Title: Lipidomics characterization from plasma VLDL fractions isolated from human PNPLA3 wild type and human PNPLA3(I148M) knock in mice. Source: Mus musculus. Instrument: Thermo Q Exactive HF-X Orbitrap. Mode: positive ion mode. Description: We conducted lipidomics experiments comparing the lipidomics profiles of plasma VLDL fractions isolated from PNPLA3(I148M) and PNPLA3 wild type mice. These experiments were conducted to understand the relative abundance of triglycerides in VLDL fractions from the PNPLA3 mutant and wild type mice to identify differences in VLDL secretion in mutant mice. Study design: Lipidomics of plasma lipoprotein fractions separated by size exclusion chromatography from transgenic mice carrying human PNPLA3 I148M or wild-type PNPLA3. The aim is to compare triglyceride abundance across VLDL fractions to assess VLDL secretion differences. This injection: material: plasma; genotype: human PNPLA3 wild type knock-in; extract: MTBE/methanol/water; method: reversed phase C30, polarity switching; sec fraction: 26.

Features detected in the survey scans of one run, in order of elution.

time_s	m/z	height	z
1305	666.6018	2.0e5	-
1305	309.2033	1.9e5	-
1305	301.1621	1.8e5	-
1306	935.8276	3.0e5	-
1306	279.1815	2.8e5	-
1306	419.3154	2.6e5	-
1306	261.0659	2.5e5	-
1306	859.7625	2.0e5	-
1306	265.1328	1.8e5	-
1307	313.9962	2.2e5	-
1307	204.1241	1.7e5	-
1307	325.1982	1.6e5	-
1307	315.1776	3.0e5	-
1307	679.6354	2.7e5	-
1307	600.4686	1.9e5	-
1307	337.2344	1.5e5	-
1308	745.6570	7.3e5	-
1308	883.7621	3.6e5	-
1308	765.7197	2.5e5	-
1308	466.3770	1.6e5	-
1308	1053.9303	1.6e5	-
1309	376.3187	4.4e5	-
1309	237.0959	4.4e5	-
1309	374.3028	3.4e5	-
1309	341.2663	3.1e5	-
1309	223.1171	3.1e5	-
1309	443.1833	2.9e5	-
1309	766.7188	2.1e5	-
1309	444.3237	2.1e5	-
1309	680.5787	1.9e5	-
1309	323.1828	1.7e5	-
1309	308.2434	1.7e5	-
1309	311.2560	1.5e5	-
1309	227.0702	1.5e5	-
1310	250.1777	7.3e5	-
1310	355.2818	6.4e5	-
1310	310.2353	5.6e5	-
1310	299.1825	3.2e5	-
1310	280.1760	1.7e5	-
1310	248.1242	1.7e5	-
1311	406.3294	3.8e5	-
1311	940.8327	3.2e5	-
1311	980.8619	2.6e5	1
1311	207.0853	2.5e5	-
1311	875.7527	2.4e5	-
1311	390.2979	2.3e5	-
1311	201.1597	2.1e5	-
1311	325.1615	2.1e5	-
1311	282.1176	2.0e5	-
1311	551.2407	1.7e5	-
1311	409.1980	1.7e5	-
1311	210.0851	1.6e5	-
1312	255.1062	8.8e5	-
1312	978.8501	4.3e5	1
1312	858.7925	3.2e5	-
1312	227.1002	2.9e5	-
1312	299.1100	2.8e5	-
1312	895.7733	2.7e5	1
1312	283.2245	2.6e5	-
1312	685.4362	2.6e5	-
1312	961.8548	2.3e5	-
1312	726.6113	1.7e5	-
1312	341.1118	1.6e5	-
1313	392.3136	3.4e5	-
1313	215.1255	3.1e5	-
1313	350.2665	3.1e5	-
1313	365.1360	2.3e5	-
1313	270.1425	1.9e5	-
1313	388.2543	1.9e5	-
1313	415.3030	1.7e5	-
1314	413.2662	4.6e5	-
1314	395.3676	4.0e5	-
1314	914.8185	3.9e5	1
1314	399.3084	2.9e5	-
1314	272.1548	2.8e5	-
1314	942.8484	2.5e5	-
1314	279.1442	2.0e5	-
1314	343.2242	1.8e5	-
1314	240.1532	1.5e5	-
1314	286.2376	1.8e5	-
1314	335.9783	1.7e5	-
1314	283.1872	1.5e5	-
1315	257.1606	1.6e5	-
1315	304.1212	1.6e5	-
1316	244.1908	8.2e5	-
1316	985.8840	7.9e5	-
1316	683.6576	6.1e5	-
1316	227.2117	4.8e5	-
1316	964.9111	3.6e5	-
1316	918.8428	3.5e5	-
1316	279.0933	3.3e5	-
1316	910.8233	2.8e5	-
1317	239.1273	5.9e5	-
1317	419.3154	5.0e5	-
1317	703.6569	4.3e5	-
1317	509.4753	3.8e5	-
1317	222.1712	3.4e5	-
1317	669.6287	2.3e5	-
1318	323.2983	8.5e5	-
1318	224.8796	6.7e5	-
1318	290.2688	5.5e5	-
1318	203.1389	5.0e5	-
1318	256.1755	4.7e5	-
1318	300.2015	4.7e5	-
1318	393.3203	4.5e5	-
1318	690.2798	4.4e5	-
1318	244.1656	4.2e5	-
1318	713.6556	3.9e5	-
1318	332.1492	3.8e5	-
1318	265.2385	2.5e5	-
1319	245.2262	9.2e5	-
1319	285.2572	8.7e5	-
1319	666.6590	8.2e5	1
1319	299.2731	8.1e5	-
1319	235.2420	7.5e5	-
1319	207.2105	6.3e5	-
1319	249.2575	5.6e5	-
1319	255.2106	5.6e5	-
1319	327.3043	5.3e5	-
1319	271.2266	5.2e5	-
1319	263.1249	5.0e5	-
1319	241.1951	4.9e5	-
1319	280.0965	4.8e5	-
1319	278.2688	4.7e5	-
1319	369.0922	4.7e5	-
1319	209.1536	4.6e5	-
1319	363.3105	4.1e5	-
1319	268.1759	3.8e5	-
1319	384.3470	3.3e5	-
1319	241.1294	3.2e5	-
1319	265.1656	2.9e5	-
1319	226.1298	2.6e5	-
1320	336.3108	5.5e5	-
1320	319.1725	4.9e5	-
1320	446.3416	4.7e5	-
1320	637.6248	4.7e5	-
1320	301.4883	3.9e5	-
1320	293.2697	3.7e5	-
1320	219.1450	3.5e5	-
1320	723.5129	3.5e5	-
1320	455.3775	3.4e5	-
1320	419.3421	2.8e5	-
1321	683.6091	9.2e5	1
1321	333.2996	7.2e5	-
1321	711.5479	6.6e5	1
1321	213.1962	5.9e5	-
1321	336.3258	4.6e5	-
1321	354.3367	4.3e5	-
1321	353.1546	4.2e5	-
1321	1010.9280	4.2e5	-
1321	645.6659	3.8e5	-
1321	309.2044	2.1e5	-
1321	306.2719	7.5e5	-
1321	352.3208	6.5e5	-
1321	261.2422	4.2e5	-
1321	281.1221	4.2e5	-
1321	589.6046	3.0e5	-
1321	371.3161	2.3e5	-
1322	397.3829	9.2e5	-
1322	954.8492	6.7e5	1
1322	213.1597	5.1e5	-
1322	617.6344	2.7e5	-
1322	313.9962	2.5e5	-
1322	668.6174	2.3e5	-
1322	280.1759	2.2e5	-
1322	791.6893	1.7e5	-
1322	211.1441	1.6e5	-
1323	886.8233	6.0e5	1
1323	281.1355	5.4e5	-
1323	254.1244	3.4e5	-
1323	415.2112	2.9e5	-
1323	223.1917	2.3e5	-
1323	453.3253	2.2e5	-
1323	829.7988	2.1e5	-
1323	225.2073	1.6e5	-
1324	288.2532	2.2e5	-
1324	678.6194	2.0e5	-
1324	1043.0299	1.6e5	-
1325	909.7890	9.1e5	1
1325	510.4049	3.0e5	-
1325	381.3519	2.7e5	-
1325	942.8480	2.6e5	-
1325	299.1096	2.4e5	-
1325	323.1452	2.0e5	-
1325	1071.9385	2.0e5	-
1325	313.1618	1.7e5	-
1325	249.1552	1.6e5	-
1325	212.1758	1.5e5	-
1326	213.0982	3.6e5	-
1326	722.5892	3.5e5	-
1326	512.3011	3.1e5	-
1326	226.9514	2.5e5	-
1326	680.5786	1.9e5	-
1326	1002.8913	1.5e5	-
1327	936.8419	8.6e5	1
1327	285.1307	7.1e5	-
1327	261.1097	5.7e5	-
1327	774.6921	5.0e5	-
1327	246.1278	4.6e5	-
1327	393.3327	3.9e5	-
